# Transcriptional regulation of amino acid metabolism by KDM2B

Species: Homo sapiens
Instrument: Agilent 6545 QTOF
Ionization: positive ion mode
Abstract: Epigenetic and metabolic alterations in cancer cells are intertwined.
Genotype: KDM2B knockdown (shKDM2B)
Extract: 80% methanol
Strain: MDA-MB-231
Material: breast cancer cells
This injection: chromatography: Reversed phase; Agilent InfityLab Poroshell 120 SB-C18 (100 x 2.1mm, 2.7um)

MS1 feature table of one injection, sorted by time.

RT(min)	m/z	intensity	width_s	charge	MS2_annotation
0.95	300.6444	1.3e7	8	2
0.95	307.6524	3.9e6	6	1
0.95	291.6394	2.0e6	8	2
0.95	174.1359	1.6e6	10	-
0.96	85.0891	2.6e6	10	-
0.99	93.6023	3.7e6	9	-
0.99	145.6071	2.0e6	8	-
1.01	102.1154	7.6e6	8	-
1.01	232.9988	4.5e6	4	1
1.01	218.9829	2.7e6	4	1
1.01	216.9500	2.5e6	4	-
1.01	230.9655	2.1e6	4	1
1.01	248.9761	1.8e6	4	-
1.01	234.9608	1.7e6	4	-
1.01	247.0139	1.7e6	5	1
1.02	119.0190	6.2e7	5	1
1.02	133.0345	4.4e7	5	1
1.02	105.0035	3.0e7	5	1
1.02	116.9860	2.0e7	5	1
1.02	102.9705	1.9e7	5	1
1.02	134.9964	1.8e7	5	1
1.02	101.0086	1.5e7	5	1
1.02	120.9809	1.5e7	5	-
1.02	137.0293	1.3e7	5	1
1.02	84.9602	1.0e7	5	-
1.02	86.9931	9.2e6	5	-
1.02	151.0448	7.5e6	5	1
1.02	147.0135	7.2e6	4	1
1.02	123.0138	6.9e6	5	1
1.02	165.0242	4.3e6	5	1
1.02	162.9908	3.9e6	5	-
1.02	142.0346	3.8e6	5	1
1.02	128.0190	3.3e6	5	1
1.02	130.9649	2.4e6	5	-
1.02	179.0395	1.8e6	5	1
1.05	152.9466	1.7e6	3	-
1.07	204.9564	9.2e6	4	-
1.07	272.9432	9.1e6	4	1
1.07	340.9310	6.6e6	3	1
1.07	408.9190	6.4e6	3	1
1.07	220.9342	4.5e6	4	-
1.07	288.9213	4.5e6	4	-
1.07	544.8941	3.9e6	3	1
1.07	356.9085	3.3e6	3	-
1.08	203.2226	8.8e7	5	1	Spermine, C10H26N4 [M+H]+
1.08	430.9128	3.7e7	3	1
1.08	498.9005	2.5e7	3	1
1.08	566.8885	2.3e7	3	1
1.08	634.8736	1.8e7	3	1
1.08	702.8615	1.6e7	3	1
1.08	770.8510	1.1e7	3	1
1.08	838.8358	7.1e6	3	-
1.08	600.8828	5.3e6	3	1
1.08	668.8687	4.9e6	3	-
1.08	476.9057	4.6e6	3	1
1.08	612.8811	3.8e6	3	1
1.08	906.8237	3.5e6	3	-
1.08	424.8956	3.1e6	3	-
1.08	680.8664	2.8e6	3	1
1.08	532.8939	2.8e6	3	-
1.08	492.8836	2.5e6	3	1
1.08	748.8530	2.2e6	3	1
1.08	560.8707	1.9e6	3	-
1.08	628.8592	1.9e6	3	-
1.08	816.8401	1.9e6	2	1
1.08	589.8848	1.8e6	2	1
1.08	691.8650	1.6e6	2	-
1.09	226.9512	1.4e8	3	1
1.09	90.9771	6.7e7	5	1
1.09	158.9639	4.8e7	4	1
1.09	362.9261	4.1e7	3	1
1.09	294.9384	3.6e7	3	1
1.09	242.9247	1.0e7	3	1
1.09	378.8991	3.7e6	3	-
1.09	310.9119	3.4e6	3	-
1.09	446.8862	3.4e6	3	-
1.09	168.1466	2.4e6	7	-
1.09	514.8741	2.2e6	3	-
1.09	582.8619	1.9e6	3	-
1.09	174.9375	1.9e6	4	-
1.10	146.1649	2.5e8	9	1	C7H20N3+
1.10	300.9041	2.4e7	2	-
1.10	420.8625	4.9e6	2	-
1.10	218.1857	2.5e6	9	-
1.11	129.1385	2.3e7	7	1	C7H17N2+
1.11	232.9171	2.1e7	3	-
1.11	308.2172	1.7e7	4	1	C13H30N3O5+
1.11	262.9067	1.2e7	3	-
1.11	278.9226	1.2e7	3	-
1.11	352.8756	9.9e6	3	-
1.11	284.8883	8.0e6	3	-
1.11	112.1122	7.5e6	11	1	C7H14N+
1.11	89.1077	5.5e6	8	-
1.11	330.8934	5.3e6	2	-
1.11	251.1598	4.6e6	3	1
1.11	365.2753	3.5e6	3	1
1.11	120.9660	3.5e6	3	-
1.11	210.9351	3.4e6	3	-
1.11	404.8463	2.9e6	2	-
1.11	248.8907	2.4e6	3	-
1.11	186.9115	1.9e6	3	-
1.11	160.1804	1.9e6	8	-
1.11	193.1307	1.9e6	6	1
1.12	164.9298	8.3e7	3	-
1.12	142.9481	7.7e7	3	-
1.12	216.9223	2.8e7	3	-
1.12	222.8883	1.9e7	3	-
1.12	290.8757	1.1e7	3	-
1.12	268.8938	9.1e6	3	-
1.12	218.9193	8.9e6	3	-
1.12	342.8468	8.3e6	3	-
1.12	180.9035	7.7e6	3	-
1.12	224.8851	6.0e6	3	-
1.12	320.8647	5.3e6	3	-
1.12	348.8336	4.8e6	2	-
1.12	276.8776	3.7e6	2	-
1.12	292.8727	3.4e6	3	-
1.12	350.8309	3.2e6	3	-
1.12	406.7926	3.2e6	2	-
1.12	408.7900	3.0e6	2	-
1.12	238.8619	2.2e6	3	-
1.12	482.7425	2.0e6	2	-
1.12	84.0812	1.8e6	6	-
1.13	280.8467	1.2e7	3	-
1.13	282.8437	7.1e6	3	-
1.18	390.7084	2.2e6	4	-
1.18	448.6672	2.0e6	4	-
1.19	206.8936	3.0e7	3	1
1.19	216.9221	2.5e7	3	-
1.19	90.9771	2.3e7	3	-
1.19	264.8518	1.8e7	3	-
1.19	266.8488	1.7e7	3	-
1.19	96.9220	1.6e7	4	-
1.19	324.8071	1.3e7	3	-
1.19	322.8106	1.0e7	3	-
1.19	148.9350	1.0e7	3	-
1.19	382.7652	9.7e6	3	-
1.19	218.9192	7.0e6	3	-
1.19	380.7683	6.5e6	3	-
1.19	384.7634	6.3e6	3	-
1.19	440.7254	6.2e6	3	-
1.19	326.8039	5.5e6	3	-
1.19	272.7940	5.1e6	5	-
1.19	442.7220	5.0e6	3	-
1.19	98.9190	4.7e6	4	-
1.19	498.6837	4.0e6	3	-
1.19	500.6807	3.5e6	3	-
1.19	438.7273	3.4e6	3	-
1.19	150.9320	3.3e6	3	-
1.19	210.8872	3.1e6	3	-
1.19	330.7518	2.9e6	5	-
1.19	232.8959	2.9e6	3	-
1.19	214.8354	2.7e6	4	-
1.19	558.6392	2.6e6	4	-
1.19	212.8385	2.5e6	4	-
1.19	112.8957	2.5e6	4	-
1.19	444.7189	2.4e6	3	-
1.19	502.6763	2.1e6	3	-
1.19	616.5972	2.0e6	3	-
1.19	328.7555	2.0e6	4	-
1.19	251.1596	1.7e6	3	-
1.19	89.1076	1.6e6	3	-
1.19	496.6861	1.6e6	3	-
1.20	80.9484	7.3e7	5	-
1.20	206.0550	5.3e7	3	1
1.20	256.8201	3.3e7	5	-
1.20	82.9454	3.1e7	5	-
1.20	138.9062	2.7e7	5	-
1.20	254.8233	2.5e7	5	-
1.20	198.8618	1.9e7	5	-
1.20	140.9033	1.9e7	5	-
1.20	196.8648	1.8e7	5	-
1.20	314.7783	1.6e7	5	-
1.20	258.8169	1.5e7	4	-
1.20	280.0913	1.3e7	5	1
1.20	372.7372	1.1e7	5	-
1.20	316.7755	1.1e7	4	-
1.20	312.7816	9.9e6	5	-
1.20	200.8588	6.3e6	4	-
1.20	338.8049	5.3e6	5	-
1.20	340.8025	4.6e6	7	-
1.20	270.7970	4.4e6	4	-
1.20	456.7199	4.2e6	7	-
1.20	398.7599	3.7e6	5	-
1.20	228.0363	3.5e6	3	-
1.20	396.7638	2.9e6	5	-
1.20	514.6773	2.8e6	5	-
1.20	388.7109	2.7e6	5	-
1.20	458.7167	2.6e6	5	-
1.20	556.6410	2.5e6	4	-
1.20	454.7223	2.4e6	7	-
1.20	516.6746	2.0e6	5	-
1.20	572.6369	1.8e6	4	-
1.20	446.6693	1.7e6	5	-
1.20	574.6345	1.7e6	5	-
1.20	400.7573	1.7e6	3	-
1.20	154.8801	1.6e6	4	-
1.20	296.8207	1.6e6	5	-
1.21	169.0581	4.1e7	4	-	C5H10N2O3 [M+Na]+
1.21	188.1752	3.2e7	4	1	N1-Acetylspermidine, C9H21N3O [M+H]+
1.21	219.0259	2.1e7	4	1
1.21	175.1185	2.0e7	3	1	Arginine, C6H14N4O2 [M+H]+
1.21	191.0399	1.4e7	5	-
1.21	374.7345	9.3e6	5	-
1.21	430.6963	7.6e6	5	-
1.21	432.6933	7.5e6	5	-
1.21	370.7403	6.3e6	5	-
1.21	260.8615	5.4e6	5	-
1.21	264.0129	5.4e6	3	-
1.21	318.8200	4.7e6	5	-
1.21	490.6519	4.6e6	5	-
1.21	157.1695	4.2e6	4	1
1.21	488.6544	3.8e6	5	-
1.21	248.9982	3.6e6	4	-
1.21	428.6984	3.2e6	5	-
1.21	548.6104	3.1e6	5	-
1.21	156.0762	3.0e6	3	-
1.21	112.0369	2.8e6	3	-
1.21	492.6474	2.6e6	5	-
1.21	436.7336	2.5e6	3	-
1.21	550.6060	2.5e6	4	-
1.21	306.9566	2.3e6	4	-
1.21	546.6134	2.3e6	5	-
1.21	285.9949	2.2e6	3	-
1.21	608.5660	2.2e6	4	-
1.21	266.0102	1.9e6	3	-
1.21	782.4398	1.8e6	3	-
1.21	606.5688	1.7e6	5	-
1.21	604.5701	1.7e6	3	-
1.21	780.4448	1.6e6	2	-
1.22	203.0522	1.5e8	6	1
1.22	104.1071	1.5e8	3	1
1.22	184.0731	1.4e8	3	1
1.22	147.0760	9.8e7	3	-	C5H10N2O3 [M+H]+
1.22	130.0497	4.2e7	3	-
1.22	261.0105	8.8e6	5	1
1.22	90.0553	7.5e6	7	-
1.22	318.9686	6.5e6	4	1
1.22	143.9878	6.5e6	5	-
1.22	142.0472	6.0e6	5	-
1.22	164.0289	3.5e6	5	-
1.22	376.9271	3.5e6	3	-
1.22	271.9641	3.5e6	4	-
1.22	378.9250	3.1e6	3	1
1.22	214.0054	2.8e6	5	-
1.22	249.9821	2.7e6	4	-
1.22	152.0314	2.4e6	5	-
1.22	145.9848	2.2e6	3	-
1.22	494.8418	1.7e6	3	-
1.22	151.0474	1.6e6	4	-
1.23	258.1094	3.3e7	3	1	C8H21NO6P+
1.23	120.0654	1.4e7	5	-	C4H10NO3+
1.23	192.0236	9.3e6	5	1
1.23	383.1153	8.3e6	5	1
1.23	310.9979	2.3e6	4	-
1.23	140.0372	2.3e6	4	-
1.23	326.0128	2.1e6	5	-
1.23	342.8466	2.0e6	7	-
1.24	137.0706	1.3e8	4	1
1.24	162.1121	6.1e7	4	1	C7H16NO3+
1.24	148.0601	5.7e7	5	1	glutamic acid, C5H9NO4 [M+H]+
1.24	120.9660	2.0e7	7	-
1.24	170.0418	2.0e7	5	1
1.24	102.0552	5.6e6	9	-
1.24	320.8642	4.5e6	7	-
1.24	311.9819	4.1e6	5	1
1.24	380.9694	3.9e6	5	-
1.24	126.0217	3.4e6	3	-	C2H7NO3S [M+H]+
1.24	333.9643	2.4e6	5	-
1.24	289.0166	1.8e6	4	-
1.24	304.0308	1.7e6	4	-
1.26	98.9845	1.2e8	5	-
1.26	118.0862	2.5e7	5	1
1.26	323.0103	1.4e7	5	1
1.26	262.9064	1.3e7	7	-
1.26	309.1283	4.8e6	6	-	C11H21N2O8+
1.26	382.8648	4.4e6	5	-
1.26	290.0001	3.6e6	4	1
1.26	131.0103	3.1e6	4	-
1.26	260.1961	2.9e6	4	1
1.26	158.9215	2.3e6	7	-
1.26	85.0288	2.2e6	7	-
1.26	360.8822	1.8e6	5	-
1.26	409.9584	1.7e6	4	-
1.26	442.9697	1.7e6	5	-
1.27	114.0663	2.9e7	4	-
1.27	198.0967	8.4e6	7	1
1.27	227.1246	6.2e6	3	-	C8H15N6O2+
1.27	240.9242	4.8e6	6	-
1.27	122.0711	2.4e6	5	-
1.27	136.0479	2.1e6	6	-
1.28	265.1107	2.5e7	5	1
1.28	245.1347	2.7e6	3	-	C8H17N6O3+
1.28	249.1549	2.1e6	3	1
1.28	173.1646	1.9e6	3	-	C9H21N2O+
1.30	146.1174	1.5e7	3	-
1.30	263.1453	1.1e7	3	1
1.30	154.0584	5.4e6	4	1
1.30	129.0656	4.2e6	5	-
1.30	180.0863	2.4e6	17	-
1.31	132.0767	4.2e8	5	1	C4H10N3O2+
1.31	145.0492	7.8e6	29	-
1.31	310.1127	2.1e6	7	1
1.32	127.0388	2.7e6	29	-
1.33	116.0707	4.9e8	5	1	C5H10NO2+
1.33	244.0788	3.2e6	6	1
1.33	185.0417	3.0e6	6	-
1.33	162.0758	2.4e6	3	-
1.33	231.1335	2.1e6	4	1	C10H19N2O4+
1.34	138.0523	1.6e7	5	1
1.34	179.0480	6.6e6	4	-	Cys-gly, C5H10N2O3S [M+H]+
1.34	201.0298	2.6e6	4	-
1.34	160.0341	2.2e6	4	-
1.34	170.0959	2.1e6	7	-
1.34	161.0916	1.8e6	4	-
1.38	652.0515	4.4e6	5	1
1.38	335.0943	4.3e6	5	1
1.38	134.0268	3.8e6	3	-
1.38	630.0689	3.2e6	7	1
1.38	674.0339	2.9e6	5	1
1.38	90.9770	2.6e6	5	-
1.40	296.0461	4.2e6	3	1
1.41	471.9996	7.6e6	5	1
1.41	324.0587	5.2e6	3	-
1.41	568.1832	3.1e6	4	1
1.41	493.9824	2.8e6	4	-
1.41	346.0399	2.5e6	3	-
1.41	577.9655	2.1e6	4	1
1.42	428.0361	2.8e7	4	1	C10H16N5O10P2+
1.42	450.0181	2.0e7	4	1	Adenosine 5'-diphosphate, C10H15N5O10P2 [M+Na]+
1.42	131.1177	1.8e7	3	-	C6H14N2O [M+H]+
1.42	118.0862	1.7e7	3	1
1.42	193.0637	8.0e6	3	-
1.42	128.0704	4.0e6	4	-	C6H10NO2+
1.42	175.1075	3.8e6	3	-
1.42	185.1282	3.7e6	3	2
1.42	229.1179	3.3e6	3	-
1.42	114.0914	3.2e6	3	-
1.42	101.0600	2.9e6	3	-
1.42	198.0886	2.4e6	3	-	C8H17KNO2+
1.42	194.0476	2.4e6	3	-
1.42	277.1021	2.2e6	5	-
1.42	369.2484	2.1e6	5	1
1.42	100.0759	2.1e6	4	-
1.44	278.1225	2.8e6	3	1
1.45	157.0106	2.1e7	4	1
1.45	160.1330	6.1e6	3	1	C8H18NO2+
1.45	444.0301	3.0e6	5	1
1.45	466.0126	2.9e6	5	1
1.46	178.9923	8.3e6	4	-
1.46	167.0922	5.2e6	3	1
1.46	242.6411	3.6e6	5	2
1.46	347.0235	3.1e6	4	1
1.46	325.0418	2.6e6	4	1
1.46	529.9837	2.4e6	14	1
1.46	200.9743	1.9e6	4	-
1.47	141.0656	3.4e6	3	-
1.47	244.0922	1.7e6	3	-
1.48	192.0322	1.6e7	7	1
1.48	214.0139	5.1e6	5	-
1.48	146.0808	4.6e6	39	-	C6H12NO3+
1.49	170.0421	7.1e6	4	-
1.53	162.0757	1.2e7	4	-	Glutamic acid gamma methyl ester, C6H11NO4 [M+H]+
1.54	118.0862	4.8e8	4	1
1.54	140.0680	1.8e7	5	1
1.55	204.1227	1.0e8	4	1	C9H18NO4+
1.57	348.0700	4.3e7	4	1
1.57	370.0509	1.2e7	4	1	adenosine 5'-monophosphate, C10H14N5O7P [M+Na]+
1.57	392.0328	3.1e6	4	1
1.58	170.0959	2.5e6	17	-
1.60	136.0615	7.2e6	5	1
1.60	338.1006	5.6e6	7	1
1.60	171.1487	3.9e6	38	1
1.60	211.0682	3.6e6	4	1	C7H12N2O4 [M+Na]+
1.61	189.0866	5.1e6	4	-
1.61	508.0016	2.1e6	14	-
1.62	364.0647	3.8e6	4	1
1.62	168.0650	3.5e6	3	-	C8H10NO3+
1.62	134.1174	3.3e6	3	-
1.62	112.0506	2.4e6	4	-
1.62	139.0499	1.9e6	3	-
1.63	352.0535	3.4e6	3	-
1.63	659.1366	1.6e6	3	-
1.64	330.0722	4.0e7	9	1
1.64	637.1555	1.2e7	6	1
1.64	346.0461	1.9e6	8	-
1.66	308.0908	9.8e8	5	1
1.66	615.1732	6.2e7	5	1
1.66	179.0481	4.5e6	5	-
1.66	922.2580	4.0e6	5	1
1.66	233.0582	2.3e6	5	-	C8H13N2O4S+
1.68	664.1158	2.9e7	5	1
1.68	280.1382	1.7e7	7	1	C11H22NO7+
1.68	332.5607	8.2e6	5	2
1.68	290.0798	7.6e6	7	1
1.68	971.1970	5.2e6	5	1
1.68	276.1184	3.7e6	5	1	C10H18N3O6+
1.68	340.0802	3.0e6	5	1
1.68	306.1297	2.9e6	5	-
1.68	324.0856	1.7e6	5	-
